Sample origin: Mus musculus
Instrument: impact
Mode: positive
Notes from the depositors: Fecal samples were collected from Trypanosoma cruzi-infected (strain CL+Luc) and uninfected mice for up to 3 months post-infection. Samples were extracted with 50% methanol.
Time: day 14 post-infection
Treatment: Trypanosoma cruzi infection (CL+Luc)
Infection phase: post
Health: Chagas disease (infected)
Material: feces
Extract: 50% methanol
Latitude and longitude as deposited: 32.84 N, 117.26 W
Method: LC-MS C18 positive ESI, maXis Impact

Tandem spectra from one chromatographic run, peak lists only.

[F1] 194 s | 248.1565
strong (>30%): 155.1239 225.0956
medium (5-30%): 84.0883 91.0611 103.0609 107.0556 112.1182 113.0774 119.0548 120.0631 131.0554 182.0773 210.0721 226.0983

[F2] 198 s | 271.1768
strong (>30%): 107.0554 112.1182 150.0733 155.1235 191.0748
medium (5-30%): 84.0888 113.0782 129.1436 135.0501 148.0570 151.0795 163.0805 165.0966 206.1232

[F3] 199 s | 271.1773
strong (>30%): 107.0550 112.1183 150.0729 155.1234
medium (5-30%): 84.0880 108.0587 113.0763 121.0711 135.0498 151.0786 163.0808 165.0963 191.0751 206.1225

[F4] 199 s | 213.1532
strong (>30%): 135.1226
medium (5-30%): 79.0624 83.0564 91.0603 93.0770 105.0507 107.0922 117.0763 133.1067 136.1247 149.1388
weak (<5%): 95.0554 97.0717 131.0904

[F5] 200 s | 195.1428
strong (>30%): 135.1221
medium (5-30%): 79.0616 91.0620 93.0771 105.0500 105.0747 107.0554 107.0924 129.0584 135.0491 136.1250 137.0657 147.0694 174.9890

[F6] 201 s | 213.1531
strong (>30%): 93.0768 135.1232
medium (5-30%): 67.0608 79.0625 81.0758 83.0563 84.9662 91.0617 105.0506 107.0912 109.0713 133.1051 149.1385 195.0961

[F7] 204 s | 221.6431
strong (>30%): 107.0552 162.0604
medium (5-30%): 108.0585 134.0656 144.0509 206.1216
weak (<5%): 72.0895 105.0511 116.0553 121.0703 163.0639

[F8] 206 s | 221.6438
strong (>30%): 107.0558 162.0596
medium (5-30%): 72.0894 105.0515 108.0584 116.0553 124.0806 134.0659 144.0504 148.0438 192.0384 203.9902 206.1221 210.0493

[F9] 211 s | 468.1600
strong (>30%): 468.1591
medium (5-30%): 206.1231 236.1327 443.9675
weak (<5%): 120.0868 136.0817 137.0654 205.1373 235.1487 277.1942 294.2225 306.2219 307.2062 455.2572

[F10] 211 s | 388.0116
strong (>30%): 235.0038 388.0102
medium (5-30%): 84.0873 86.1034 110.0785 120.0877 126.0282 136.0816 177.0169 177.0603 236.0071 237.0000 319.1785 386.2304

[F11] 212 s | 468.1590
strong (>30%): 206.1221 468.1597
medium (5-30%): 86.1037 137.0654 177.0599 236.1327 250.1473 307.2067 324.2303 455.2563
weak (<5%): 107.0548 179.0771 277.1941 443.9706

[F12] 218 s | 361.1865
strong (>30%): 289.1658 361.1866
medium (5-30%): 120.0873 290.1712
weak (<5%): 86.1029 287.0500

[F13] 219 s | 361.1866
strong (>30%): 289.1657 361.1858
medium (5-30%): 86.1034 110.0777 120.0865 290.1694
weak (<5%): 98.0692 107.0559 130.0702 136.0823 147.0499 287.0462 289.0966 303.1776

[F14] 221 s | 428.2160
strong (>30%): 110.0774 137.0649 216.1276 217.1353 273.1268
medium (5-30%): 86.1039 120.0870 123.1235 130.0704 136.0806 159.0721 245.1336 255.1205 426.1495

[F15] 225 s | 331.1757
strong (>30%): 259.1552 331.1762
medium (5-30%): 260.1580
weak (<5%): 120.0884 146.0651 280.0560

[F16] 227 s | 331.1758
strong (>30%): 259.1560 331.1763
medium (5-30%): 137.1025 241.2004 260.1592 269.1951 287.2038
weak (<5%): 211.1521 251.1837 259.2133

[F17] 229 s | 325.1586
strong (>30%): 160.0814
medium (5-30%): 107.0554 110.0809 121.0724 130.0701 132.0862 136.0826 146.0639 161.0835 164.0744 245.0708 306.0529
weak (<5%): 86.1031 157.1056

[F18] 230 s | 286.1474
strong (>30%): 107.0555 121.0709
medium (5-30%): 93.0768 103.0598 122.0743
weak (<5%): 91.0605 92.0581 105.0521

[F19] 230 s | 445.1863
strong (>30%): 377.2203 445.1866
medium (5-30%): 86.1041 110.0751 120.0874 130.0714 136.0809 159.0957 170.0642 173.1308 185.1706 201.1287 206.1222
weak (<5%): 207.1198

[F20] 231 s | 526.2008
strong (>30%): 526.2015
medium (5-30%): 218.1073
weak (<5%): 86.1042 120.0868 136.0798 159.0978 200.0982 215.1446 245.1169 313.1790 331.1885 352.0775 468.1596 524.1871

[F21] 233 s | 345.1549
strong (>30%): 273.1349 345.1562
medium (5-30%): 86.1054 93.0762 121.0761 133.1058 136.0802 137.1389 144.0870 145.1075 146.1041 274.1362 287.1517 327.1013

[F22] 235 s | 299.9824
strong (>30%): 177.0173 193.9779 207.9785 225.9891 235.0035 243.9992
medium (5-30%): 189.9684 203.0303 236.0067 237.0004 245.0012 281.0090 283.9763
weak (<5%): 226.9912

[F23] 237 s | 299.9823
strong (>30%): 177.0171 193.9779 207.9789 225.9890 235.0036 243.9992
medium (5-30%): 189.9686 194.9809 196.0110 203.0310 236.0075 237.0013 245.0018 281.0086

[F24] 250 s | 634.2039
strong (>30%): 536.2370 537.2393
medium (5-30%): 534.2213 538.2368 554.2478
weak (<5%): 518.2255 522.2476 535.2228

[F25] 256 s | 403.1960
strong (>30%): 331.1750 403.1963
medium (5-30%): 273.1719 332.1784 345.1912

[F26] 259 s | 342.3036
strong (>30%): 342.3035
medium (5-30%): 188.1682 200.2054 273.1711
weak (<5%): 95.0920 107.0559 120.0862 131.0896 135.1252 161.1381 170.1593 198.1897 201.2090 215.1455

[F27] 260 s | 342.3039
strong (>30%): 342.3044
medium (5-30%): 188.1689 200.2055 273.1710
weak (<5%): 97.1071 110.0794 117.0769 120.0837 131.0880 135.0828 159.1230 161.1359 183.1242 274.1806

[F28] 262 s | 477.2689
strong (>30%): 405.2488 477.2692
medium (5-30%): 126.0280 351.1891 369.1957 406.2512
weak (<5%): 116.0762 145.1062 247.0879 333.1717 337.2574 352.1873 407.2561 451.1661

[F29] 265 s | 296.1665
strong (>30%): 110.0663 124.0810 125.0895 164.0758 211.1273 212.1337 225.1419 285.1635
medium (5-30%): 136.0814 226.1442 269.1218 271.1484 283.1482 286.1696

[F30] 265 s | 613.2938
strong (>30%): 343.1683 344.1736 365.1499 366.1532 462.2688 536.2377 537.2418 591.3183
medium (5-30%): 337.2551 463.2711 490.2309 502.2611 592.3225 593.3311
